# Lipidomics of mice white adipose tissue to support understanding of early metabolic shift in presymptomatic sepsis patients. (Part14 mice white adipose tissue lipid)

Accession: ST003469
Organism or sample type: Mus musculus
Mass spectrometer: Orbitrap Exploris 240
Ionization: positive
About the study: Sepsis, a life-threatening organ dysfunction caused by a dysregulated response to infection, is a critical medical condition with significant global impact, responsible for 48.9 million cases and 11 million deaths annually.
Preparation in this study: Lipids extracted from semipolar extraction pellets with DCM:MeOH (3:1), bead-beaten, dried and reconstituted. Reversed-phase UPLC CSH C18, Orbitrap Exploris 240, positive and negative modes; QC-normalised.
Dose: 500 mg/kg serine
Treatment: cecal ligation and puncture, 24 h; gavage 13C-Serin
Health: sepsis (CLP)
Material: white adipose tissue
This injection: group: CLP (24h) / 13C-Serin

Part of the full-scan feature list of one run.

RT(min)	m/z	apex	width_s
7.93	662.536	2.1e6	9
7.94	788.543	3.5e6	9
7.94	762.503	1.3e6	8
7.94	676.550	1.1e6	10
7.94	1480.041	6.6e5	7
7.94	700.554	6.5e5	8
7.95	224.128	9.1e5	161
7.96	639.459	1.9e6	7
7.96	655.435	1.4e6	8
7.96	608.489	9.2e5	9
7.96	868.540	6.6e5	11
7.97	766.576	2.9e6	8
7.97	736.529	1.2e6	10
8.00	507.477	7.9e5	8
8.00	702.567	6.6e5	7
8.01	650.535	3.1e6	8
8.01	706.598	1.2e6	8
8.01	536.504	1.0e6	7
8.01	547.469	9.6e5	6
8.01	655.490	7.0e5	6
8.01	730.601	6.8e5	6
8.01	518.493	6.6e5	7
8.02	447.420	9.3e5	8
8.03	674.536	2.4e6	8
8.03	501.428	1.6e6	9
8.03	626.478	1.5e6	13
8.03	617.418	1.2e6	8
8.03	679.492	7.3e5	6
8.05	601.444	1.8e6	7
8.05	512.504	7.0e5	9
8.06	748.528	4.9e6	10
8.06	957.301	8.3e5	6
8.07	966.316	2.1e6	8
8.08	479.446	4.8e6	8
8.08	925.173	1.0e6	6
8.08	965.296	7.7e5	6
8.08	815.216	7.4e5	10
8.09	850.250	2.7e6	8
8.09	638.537	1.6e6	14
8.09	945.198	1.3e6	7
8.09	925.368	8.1e5	6
8.09	203.081	7.0e5	14
8.10	624.520	2.2e6	12
8.10	889.229	1.5e6	5
8.10	355.070	1.3e6	7
8.10	853.249	1.1e6	6
8.10	299.062	1.0e6	9
8.10	743.176	9.1e5	8
8.10	745.174	8.7e5	5
8.11	359.029	1.0e6	8
8.11	951.283	7.8e5	7
8.11	744.176	7.7e5	8
8.11	223.064	6.7e5	42
8.12	526.448	1.1e6	7
8.13	770.062	6.9e5	9
8.14	759.644	1.6e6	4
8.14	842.522	1.5e6	8
8.14	203.086	1.4e6	11
8.14	311.258	1.1e6	12
8.14	702.212	7.5e5	25
8.15	796.525	3.9e6	7
8.15	738.541	2.4e6	10
8.15	1474.120	1.6e6	6
8.16	777.542	9.0e5	7
8.16	594.510	8.6e5	13
8.16	489.430	7.6e5	15
8.17	587.408	1.1e6	7
8.19	714.542	1.4e6	12
8.19	817.193	1.3e6	7
8.20	775.595	2.3e6	10
8.20	398.762	9.3e5	10
8.20	505.461	6.7e5	20
8.21	881.262	1.2e6	8
8.21	608.489	1.1e6	10
8.21	906.604	1.0e6	10
8.22	636.520	2.3e6	8
8.22	818.606	2.2e6	11
8.23	908.294	2.1e6	9
8.23	708.615	1.7e6	8
8.23	818.192	9.8e5	8
8.23	819.194	8.7e5	8
8.23	791.571	8.1e5	10
8.23	657.506	6.5e5	7
8.24	880.262	1.6e6	7
8.25	770.569	5.3e6	10
8.25	641.476	8.1e5	7
8.25	536.504	6.6e5	10
8.26	686.512	2.7e6	14
8.26	819.610	1.6e6	8
8.26	571.433	1.3e6	16
8.26	572.437	7.8e5	18
8.26	571.472	7.0e5	7
8.26	857.185	6.7e5	7
8.27	776.598	1.1e6	10
8.27	554.514	1.0e6	16
8.29	769.550	2.1e6	15
8.29	792.552	1.9e6	12
8.29	788.554	1.9e6	10
8.29	776.232	1.4e6	13
8.29	512.468	9.7e5	11
8.29	517.423	7.2e5	10
8.29	788.599	6.5e5	12
8.30	822.540	1.1e6	8
8.30	463.413	8.3e5	8
8.31	806.567	4.4e6	9
8.31	481.461	1.3e6	7
8.33	1494.090	7.8e5	8
8.34	423.420	3.5e6	8
8.34	441.431	1.5e6	8
8.34	771.513	1.3e6	9
8.34	495.441	1.2e6	8
8.35	786.479	1.0e6	9
8.35	821.617	7.4e5	9
8.36	622.504	1.9e6	10
8.36	1496.044	1.8e6	7
8.36	777.234	1.1e6	11
8.36	435.420	1.0e6	8
8.36	612.522	8.7e5	8
8.36	784.510	8.4e5	12
8.36	1472.048	7.8e5	6
8.36	610.504	6.4e5	10
8.37	770.510	2.9e6	9
8.37	325.237	7.1e5	7
8.38	243.195	1.5e6	8
8.38	341.269	1.4e6	9
8.38	526.448	8.1e5	7
8.38	910.217	7.5e5	6
8.39	525.507	7.6e5	7
8.40	638.536	5.5e6	10
8.40	437.399	1.5e6	10
8.40	700.234	1.1e6	8
8.40	1179.899	6.7e5	6
8.41	625.523	5.4e6	10
8.41	456.441	9.2e5	9
8.42	793.594	2.1e6	13
8.42	524.504	1.9e6	8
8.42	506.493	1.5e6	7
8.42	512.504	1.5e6	7
8.42	860.616	7.8e5	11
8.44	461.397	2.8e6	8
8.44	498.488	1.0e6	7
8.44	477.371	1.0e6	7
8.44	522.488	9.2e5	25
8.45	484.472	2.2e6	5
8.45	483.441	1.7e6	8
8.47	383.352	1.1e6	9
8.52	778.538	1.3e6	8
8.52	606.510	8.9e5	9
8.54	521.457	1.0e6	10
8.57	814.559	3.3e6	9
8.57	538.483	9.8e5	10
8.57	838.560	7.2e5	7
8.58	774.543	6.1e6	11
8.58	463.415	1.3e6	9
8.58	361.274	9.4e5	7
8.59	602.478	3.1e6	9
8.59	562.483	9.9e5	7
8.59	670.541	8.0e5	8
8.60	774.591	2.5e6	12
8.60	528.463	2.2e6	17
8.60	511.436	1.4e6	9
8.60	311.258	1.2e6	9
8.61	648.496	4.5e6	10
8.62	568.494	1.1e6	9
8.62	592.470	1.1e6	7
8.63	571.434	6.8e5	7
8.64	612.498	4.7e6	9
8.64	627.604	1.8e6	7
8.64	534.488	1.4e6	8
8.64	573.450	6.5e5	7
8.65	633.427	1.3e6	7
8.65	822.601	1.1e6	12
8.65	385.274	8.8e5	9
8.65	680.583	7.0e5	9
8.67	617.453	8.7e5	7
8.69	724.528	5.5e6	10
8.69	671.522	7.6e5	23
8.69	643.491	7.5e5	15
8.70	614.513	1.3e6	9
8.72	619.468	6.5e5	9
8.74	954.153	8.7e5	9
8.76	533.418	2.2e6	17
8.76	299.222	1.7e6	9
8.76	556.494	8.0e5	16
8.79	549.392	9.3e5	16
8.79	700.235	7.9e5	15
8.81	479.446	8.5e5	9
8.82	482.457	2.6e6	8
8.82	487.412	1.1e6	9
8.83	465.430	4.1e6	9
8.83	510.488	1.7e6	8
8.83	680.619	1.5e6	10
8.83	524.504	9.2e5	8
8.83	784.664	6.8e5	7
8.84	739.608	7.5e5	8
8.85	756.636	1.5e6	8
8.87	761.590	3.9e6	8
8.87	764.603	1.8e6	16
8.87	702.601	8.9e5	9
8.87	777.564	7.5e5	9
